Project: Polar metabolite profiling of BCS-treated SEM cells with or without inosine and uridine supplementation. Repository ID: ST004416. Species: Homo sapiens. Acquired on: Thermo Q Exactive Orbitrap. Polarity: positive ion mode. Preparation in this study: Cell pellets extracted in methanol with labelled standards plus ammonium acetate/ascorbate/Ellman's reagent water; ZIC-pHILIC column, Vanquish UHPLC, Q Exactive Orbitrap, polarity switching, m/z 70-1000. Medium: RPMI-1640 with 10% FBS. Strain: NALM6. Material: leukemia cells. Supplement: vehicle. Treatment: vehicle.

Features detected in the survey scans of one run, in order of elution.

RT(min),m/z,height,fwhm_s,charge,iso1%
7.69,431.146,4.2e5,11,-,-
7.69,258.064,3.9e5,9,-,-
7.69,248.076,3.6e5,15,-,-
7.69,416.139,3.6e5,8,-,-
7.69,215.055,3.3e5,21,-,-
7.69,79.450,3.0e5,10,-,-
7.69,204.050,2.8e5,9,-,-
7.69,233.065,2.6e5,21,-,-
7.69,230.046,2.6e5,14,-,-
7.69,810.598,2.3e5,10,-,-
7.69,181.049,2.3e5,9,-,-
7.69,198.149,2.2e5,22,-,-
7.69,78.785,2.1e5,8,-,-
7.69,174.076,1.7e5,15,-,-
7.71,414.123,8.8e5,18,-,-
7.71,395.046,8.2e5,17,-,-
7.71,342.102,8.2e5,18,-,-
7.71,199.060,7.1e5,10,-,-
7.71,225.048,6.0e5,16,-,-
7.71,141.018,5.8e5,13,-,-
7.71,375.091,5.4e5,19,-,-
7.71,146.165,5.2e5,30,-,-
7.71,184.082,4.9e5,6,-,-
7.71,173.044,4.9e5,14,-,-
7.71,301.053,4.7e5,15,-,-
7.71,371.041,4.4e5,17,-,-
7.71,97.028,4.4e5,17,-,-
7.71,197.044,4.3e5,17,-,-
7.71,214.071,3.8e5,39,-,-
7.71,130.069,3.6e5,11,-,-
7.71,428.139,3.5e5,11,-,-
7.71,150.128,3.2e5,115,-,-
7.71,556.053,2.9e5,9,-,-
7.71,426.124,2.9e5,20,-,-
7.71,282.081,2.8e5,13,-,-
7.71,452.044,2.7e5,10,-,-
7.71,91.053,2.5e5,28,-,-
7.71,172.133,2.5e5,15,-,-
7.71,131.162,2.5e5,14,-,-
7.71,216.086,2.5e5,11,-,-
7.71,219.057,2.1e5,16,-,-
7.71,329.004,2.1e5,22,-,-
7.73,78.067,9.0e5,19,-,-
7.73,191.066,8.8e5,17,-,-
7.73,335.081,7.2e5,17,-,-
7.73,605.063,6.3e5,17,-,-
7.73,167.045,5.9e5,11,-,-
7.73,554.056,5.2e5,13,-,-
7.73,415.084,5.1e5,14,-,-
7.73,482.094,5.0e5,10,-,-
7.73,552.059,4.9e5,15,-,-
7.73,550.063,4.2e5,16,-,-
7.73,113.023,3.4e5,10,-,-
7.73,663.453,3.4e5,13,-,-
7.73,609.057,3.3e5,15,-,-
7.73,194.118,3.1e5,22,-,-
7.73,298.113,3.0e5,22,-,-
7.73,415.028,2.9e5,22,-,-
7.73,384.113,2.6e5,7,-,-
7.73,327.008,2.6e5,33,-,-
7.73,582.989,2.5e5,24,-,-
7.73,188.092,2.4e5,16,-,-
7.73,185.092,1.9e5,16,-,-
7.73,147.091,1.9e5,23,-,-
7.73,265.080,1.9e5,13,-,-
7.75,323.094,9.2e5,11,-,-
7.75,115.039,6.9e5,21,-,-
7.75,542.069,6.3e5,22,-,-
7.75,144.029,6.3e5,21,-,-
7.75,289.055,6.0e5,22,-,-
7.75,276.195,5.5e5,104,-,-
7.75,336.326,5.4e5,19,-,-
7.75,98.984,5.1e5,9,-,-
7.75,196.064,4.3e5,16,-,-
7.75,246.069,4.2e5,19,-,-
7.75,275.075,4.0e5,22,-,-
7.75,230.079,3.7e5,14,-,-
7.75,279.071,3.2e5,15,-,-
7.75,172.061,3.2e5,9,-,-
7.75,95.013,3.2e5,9,-,-
7.75,247.092,3.0e5,24,-,-
7.75,373.054,2.9e5,15,-,-
7.75,368.099,2.7e5,8,-,-
7.75,162.040,2.7e5,11,-,-
7.75,170.118,2.5e5,108,-,-
7.75,178.159,2.1e5,30,-,-
7.75,722.507,2.0e5,22,-,-
7.75,168.069,1.9e5,14,-,-
7.75,227.102,1.8e5,8,-,-
7.75,240.107,1.5e5,9,-,-
7.77,297.092,9.3e5,17,-,-
7.77,214.032,7.5e5,23,-,-
7.77,352.123,6.7e5,15,-,-
7.77,299.108,5.6e5,14,-,-
7.77,70.065,4.4e5,17,-,-
7.77,239.139,4.4e5,25,-,-
7.77,173.056,3.9e5,23,-,-
7.77,208.082,3.5e5,16,-,-
7.77,249.060,2.4e5,9,-,-
7.77,720.587,1.7e5,15,-,-
7.77,230.066,1.5e5,8,-,-
7.79,280.102,7.9e5,20,-,-
7.79,164.092,4.6e5,14,-,-
7.79,158.154,4.4e5,32,-,-
7.79,217.082,3.4e5,13,-,-
7.79,321.079,3.4e5,11,-,-
7.79,405.099,3.4e5,15,-,-
7.79,284.098,3.0e5,16,-,-
7.79,73.789,2.5e5,7,-,-
7.79,297.134,2.1e5,20,-,-
7.81,248.035,5.7e5,14,-,-
7.81,276.071,5.5e5,15,-,-
7.81,102.128,4.4e5,14,-,-
7.81,231.047,3.6e5,20,-,-
7.81,426.047,2.7e5,9,-,-
7.81,139.050,2.5e5,20,-,-
7.81,746.568,2.1e5,22,-,-
7.81,129.102,1.8e5,18,-,-
7.81,735.571,1.6e5,14,-,-
7.83,188.176,4.3e5,33,-,-
7.83,233.113,2.8e5,16,-,-
7.83,189.087,2.5e5,14,-,-
7.83,427.389,1.3e5,7,-,-
7.85,72.081,5.9e5,20,-,-
7.85,374.130,5.8e5,9,-,-
7.85,228.111,5.0e5,10,-,-
7.85,459.074,3.4e5,20,-,-
7.85,123.989,3.3e5,20,-,-
7.85,784.583,2.1e5,8,-,-
7.85,211.169,1.6e5,17,-,-
7.85,813.682,1.6e5,10,-,-
7.85,84.508,1.2e5,9,-,-
7.85,361.076,1.1e5,7,-,-
7.87,154.100,5.6e5,18,-,-
7.87,234.077,2.5e5,10,-,-
7.87,190.050,1.4e5,23,-,-
7.87,95.060,1.4e5,10,-,-
7.87,366.139,1.4e5,13,-,-
7.87,160.133,1.2e5,5,-,-
7.89,444.379,6.1e5,12,-,-
7.89,132.101,3.4e5,36,-,-
7.89,339.107,2.5e5,7,-,-
7.89,90.091,1.8e5,12,-,-
7.89,444.331,1.8e5,15,-,-
7.89,208.169,1.7e5,7,-,-
7.89,123.100,1.7e5,23,-,-
7.89,83.085,1.6e5,15,-,-
7.89,442.036,1.4e5,31,-,-
7.89,229.118,1.4e5,21,-,-
7.89,100.076,1.0e5,6,-,-
7.90,463.088,4.8e5,16,-,-
7.90,304.161,2.9e5,16,-,-
7.90,790.620,1.9e5,12,-,-
7.90,316.126,1.3e5,8,-,-
7.90,112.087,1.1e5,8,-,-
7.92,147.070,7.2e5,5,-,-
7.92,686.096,5.8e5,16,-,-
7.92,106.086,5.3e5,49,-,-
7.92,457.303,4.4e5,18,-,-
7.92,428.035,2.7e5,14,-,-
7.92,524.058,1.9e5,9,-,-
7.92,394.352,1.7e5,15,-,-
7.92,200.164,1.4e5,12,-,-
7.92,124.059,1.4e5,7,-,-
7.92,428.384,1.4e5,8,-,-
7.94,461.358,7.3e5,15,-,-
7.94,73.790,6.5e5,14,-,-
7.94,419.081,6.4e5,40,-,-
7.94,173.201,3.0e5,23,-,-
7.94,163.075,1.5e5,14,-,-
7.94,290.268,1.3e5,13,-,-
7.94,396.394,1.3e5,6,-,-
7.96,234.061,4.0e5,20,-,-
7.96,412.389,2.1e5,14,-,-
7.96,251.185,1.8e5,32,-,-
7.96,152.047,1.8e5,17,-,-
7.96,73.901,1.5e5,7,-,-
7.98,169.058,4.5e5,8,-,-
7.98,130.088,4.2e5,5,-,-
7.98,283.175,1.6e5,9,-,-
7.98,230.175,1.2e5,7,-,-
8.00,278.086,7.2e5,47,-,-
8.00,309.227,2.7e5,25,-,-
8.00,225.039,2.4e5,6,-,-
8.00,427.099,2.0e5,32,-,-
8.00,400.253,1.9e5,20,-,-
8.00,164.143,1.8e5,14,-,-
8.02,130.090,5.9e5,9,-,-
8.02,130.042,4.0e5,14,-,-
8.02,298.039,3.0e5,12,-,-
8.02,169.986,2.4e5,6,-,-
8.02,281.139,2.0e5,8,-,-
8.02,151.096,1.7e5,15,-,-
8.02,438.378,1.7e5,21,-,-
8.02,914.143,1.6e5,5,-,-
8.02,139.081,1.3e5,9,-,-
8.02,358.367,1.3e5,12,-,-
8.02,420.084,1.2e5,7,-,-
8.04,131.047,8.0e5,18,-,-
8.04,789.128,3.5e5,9,-,-
